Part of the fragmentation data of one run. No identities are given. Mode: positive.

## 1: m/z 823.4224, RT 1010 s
high: 95.085, 247.096, 313.182, 355.188, 373.202, 391.210
mid: 96.089, 205.085, 248.100, 257.119, 295.174, 299.131, 331.193, 356.200, 374.209, 391.270, 392.220, 417.233, 435.238, 805.395, 807.474
low: 269.190, 273.139, 287.126, 311.159, 314.181, 332.188, 357.201

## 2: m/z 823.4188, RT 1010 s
high: 95.086, 247.097, 355.192, 373.202, 391.213
mid: 257.115, 295.165, 299.124, 313.180, 331.189, 332.191, 356.194, 374.202, 392.220, 415.215, 805.411, 807.435
low: 67.053, 96.090, 247.154, 248.100, 273.106, 296.172, 314.176, 416.202, 417.236, 433.228, 435.226

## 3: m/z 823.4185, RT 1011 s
high: 95.086, 247.097, 355.189, 373.200, 391.214
mid: 299.127, 313.180, 314.183, 331.190, 356.194, 374.207, 392.214, 415.211, 807.428
low: 231.100, 248.100, 257.123, 295.171, 299.205, 300.128, 317.153, 332.189, 337.180, 417.224, 433.223, 709.358, 805.408, 808.443

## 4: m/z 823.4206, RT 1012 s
high: 95.086, 355.192, 373.202
mid: 247.099, 257.115, 299.129, 313.179, 331.192, 356.198, 374.205, 391.217, 392.214, 415.209
low: 96.089, 205.087, 231.103, 243.098, 248.108, 295.163, 296.178, 300.132, 314.183, 332.204, 375.212, 417.228, 433.226, 435.240, 807.441

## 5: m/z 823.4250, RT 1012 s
high: 95.085, 355.191, 373.202, 391.211
mid: 247.098, 257.117, 299.128, 313.181, 331.193, 356.195, 374.208, 433.220
low: 205.089, 243.104, 248.092, 285.121, 287.130, 295.175, 300.139, 314.187, 317.143, 357.205, 392.219, 415.215, 417.234, 435.222, 709.377, 807.421

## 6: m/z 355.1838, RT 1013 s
high: 205.085
mid: 95.086, 161.097, 187.076, 191.071
low: 67.058, 69.070, 147.086, 192.074, 206.091, 215.069, 247.092, 295.254, 297.197, 313.173

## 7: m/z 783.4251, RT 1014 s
high: 357.206, 373.203, 375.220, 391.208, 393.231
mid: 205.087, 297.181, 313.185, 315.189, 316.199, 331.188, 358.208, 374.204, 376.215, 392.213
low: 257.123, 269.189, 298.189, 314.184, 332.183, 333.201, 371.193, 372.198, 376.274, 377.205, 389.193, 394.228, 395.244

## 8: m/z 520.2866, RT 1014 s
high: 95.087, 205.088, 247.096
mid: 248.096, 295.169, 299.125, 313.183
low: 96.088, 104.111, 161.094, 184.073, 204.103, 206.089, 209.122, 213.165, 231.099, 243.107, 257.116, 287.121, 296.181, 314.191, 337.177, 356.163, 356.200, 397.197

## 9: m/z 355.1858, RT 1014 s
high: 205.084
mid: 95.086, 161.098, 187.080, 206.089, 215.071
low: 67.055, 69.070, 109.103, 162.104, 191.071, 199.070, 215.106, 243.103, 245.120, 247.095, 257.118, 259.133, 295.170, 297.196

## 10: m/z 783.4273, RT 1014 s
high: 357.208, 373.201, 375.216, 391.212, 393.230
mid: 205.085, 297.189, 313.180, 315.200, 331.187, 358.211, 373.252, 374.207, 376.220, 394.232
low: 95.086, 206.084, 257.128, 299.163, 316.193, 331.244, 332.197, 333.201, 371.198, 377.212, 392.210, 628.399

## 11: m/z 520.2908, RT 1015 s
high: 95.084, 247.096
mid: 184.077, 205.090, 245.117, 295.174, 299.123, 313.185
low: 96.091, 104.109, 109.100, 161.101, 187.074, 203.095, 206.085, 211.145, 213.127, 248.095, 248.132, 257.123, 266.120, 277.156, 300.120, 397.209, 504.335

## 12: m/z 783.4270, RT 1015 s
high: 357.208, 373.201, 375.214, 391.210, 393.230
mid: 205.086, 297.182, 313.179, 315.200, 316.196, 331.188, 358.203, 374.207, 376.223, 392.215, 394.221
low: 191.066, 245.107, 257.116, 314.184, 317.193, 332.232, 333.210, 355.223, 371.200, 377.221, 391.305, 395.231

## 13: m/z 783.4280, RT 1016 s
high: 357.207, 373.196, 375.216, 391.212, 393.228
mid: 205.090, 297.179, 313.183, 315.194, 331.189, 358.212, 374.206, 376.222, 392.210, 394.230
low: 95.084, 191.068, 231.106, 257.124, 283.160, 299.138, 314.188, 316.200, 332.189, 355.177, 359.211, 371.207, 372.204

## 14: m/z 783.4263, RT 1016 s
high: 357.205, 373.201, 375.219, 393.227
mid: 205.088, 297.191, 313.180, 315.198, 331.195, 358.213, 374.208, 376.218, 391.215, 392.217, 394.229
low: 95.085, 231.107, 316.192, 329.175, 333.207, 355.186, 391.431

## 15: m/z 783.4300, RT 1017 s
high: 357.207, 373.200, 375.218, 391.212, 393.226
mid: 205.084, 257.123, 297.187, 313.179, 315.202, 331.187, 358.212, 374.203, 376.221, 392.218, 394.235
low: 191.065, 241.221, 314.169, 316.197, 318.185, 333.196, 334.213, 355.195, 359.237, 389.207, 390.186, 391.368

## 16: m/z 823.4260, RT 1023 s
high: 95.085, 355.189, 373.204
mid: 205.087, 247.097, 299.129, 313.181, 356.193, 374.204, 391.211, 415.214
low: 215.067, 248.098, 257.118, 295.165, 314.183, 331.187, 337.175, 341.141, 357.210, 392.212, 397.195, 431.207, 433.222, 434.221, 805.410, 806.425

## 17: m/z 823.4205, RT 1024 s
high: 95.086, 247.095, 355.192, 373.202, 391.213
mid: 257.116, 299.131, 313.179, 331.187, 356.198, 374.202
low: 248.101, 258.114, 285.124, 287.150, 295.169, 300.128, 314.180, 357.202, 375.218, 392.213, 415.209, 433.217

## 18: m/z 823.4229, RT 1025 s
high: 95.086, 355.191, 373.202
mid: 247.095, 257.118, 299.126, 313.181, 314.186, 331.189, 356.187, 374.207, 391.215, 392.214, 415.211, 433.231
low: 205.087, 231.108, 248.107, 295.167, 300.129, 317.141, 375.204, 805.451, 807.411

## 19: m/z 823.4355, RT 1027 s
high: 355.189, 373.202
mid: 95.087, 247.096, 299.129, 313.180, 331.188, 356.195, 374.203, 375.214, 391.212, 415.216, 417.225, 433.223, 805.427, 807.429
low: 96.088, 205.085, 231.098, 257.119, 331.230, 357.206, 374.281, 392.213, 433.292, 435.239, 806.463, 808.435

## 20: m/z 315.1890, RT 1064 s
high: 109.102
mid: 67.055, 207.099
low: 110.104, 179.075, 189.090, 231.094, 237.145

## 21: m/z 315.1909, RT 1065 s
high: 109.102
mid: 67.055, 81.070, 110.104, 207.103
low: 189.093, 208.105, 231.105

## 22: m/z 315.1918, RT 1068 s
high: 109.102
mid: 67.054, 207.098
low: 81.070, 110.105

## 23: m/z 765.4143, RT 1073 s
high: 373.201, 391.209, 747.417, 748.410
mid: 95.087, 297.186, 313.184, 331.189, 355.200, 357.211, 373.297, 374.207, 375.219, 392.216
low: 205.097, 227.150, 231.098, 241.124, 257.119, 295.176, 299.131, 314.183, 315.196, 315.220, 358.209, 359.217, 669.366, 749.419

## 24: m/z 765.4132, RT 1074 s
high: 373.202, 391.212, 747.409, 748.413
mid: 205.088, 257.118, 295.173, 297.190, 299.125, 313.181, 357.210, 374.202, 375.218, 392.216, 749.406
low: 204.794, 255.180, 298.183, 331.184, 332.180, 355.188, 355.242, 356.204, 358.202, 376.215, 669.379, 670.373, 747.621

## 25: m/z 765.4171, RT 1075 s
high: 373.199, 391.208, 747.409, 748.414
mid: 95.084, 205.085, 231.096, 257.115, 297.192, 313.182, 331.185, 355.193, 357.202, 374.204, 375.217, 392.212, 669.371, 749.418
low: 245.120, 295.168, 298.186, 299.136, 300.129, 314.183, 315.201, 358.203, 609.346, 652.381

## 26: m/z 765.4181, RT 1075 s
high: 373.199, 391.212, 747.413
mid: 257.115, 297.184, 299.127, 313.178, 331.191, 355.192, 357.205, 374.207, 375.220, 392.207, 748.411
low: 95.086, 205.088, 227.144, 295.179, 314.186, 315.202, 317.137, 376.237, 393.217, 426.729, 542.354, 609.350, 729.399, 749.429

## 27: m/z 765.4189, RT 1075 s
high: 373.200, 391.211, 747.417, 748.412
mid: 95.085, 257.122, 297.186, 299.126, 313.180, 314.193, 331.186, 355.193, 357.208, 374.207, 375.213, 392.211, 749.436
low: 205.117, 215.113, 243.099, 295.173, 296.168, 299.199, 315.186, 358.212, 470.801, 729.433, 730.390

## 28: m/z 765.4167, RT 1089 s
high: 373.200, 747.409
mid: 297.188, 313.175, 355.187, 374.206, 375.221, 391.210, 748.417, 749.416
low: 205.085, 231.095, 257.121, 298.185, 299.128, 314.182, 315.236, 331.195, 357.204, 357.269, 377.221, 392.219, 401.976, 669.354, 750.398

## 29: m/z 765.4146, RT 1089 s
high: 373.201, 747.408, 748.409
mid: 95.086, 257.117, 297.183, 299.135, 313.177, 357.204, 374.210, 375.215, 391.212
low: 205.084, 271.130, 298.199, 314.181, 317.191, 331.199, 355.193, 358.207, 375.291, 376.224, 392.222, 393.193, 670.419, 729.399, 749.435

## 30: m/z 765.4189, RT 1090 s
high: 747.415, 748.408
mid: 297.183, 299.132, 313.183, 355.192, 357.204, 373.202, 375.219, 391.210, 392.205
low: 95.089, 205.089, 257.118, 258.117, 314.178, 331.186, 356.203, 374.210, 393.266, 669.406, 671.392, 730.402, 749.397

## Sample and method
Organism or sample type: Eremophila glabra
Instrument: micrOTOF-Q II
Preparation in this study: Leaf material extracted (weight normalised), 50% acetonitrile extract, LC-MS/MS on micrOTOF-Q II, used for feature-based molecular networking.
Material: leaf extract
Setting: eremean
Phylogenetic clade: h14
Title: Plant tribe Myoporeae: 291 species and subspecies
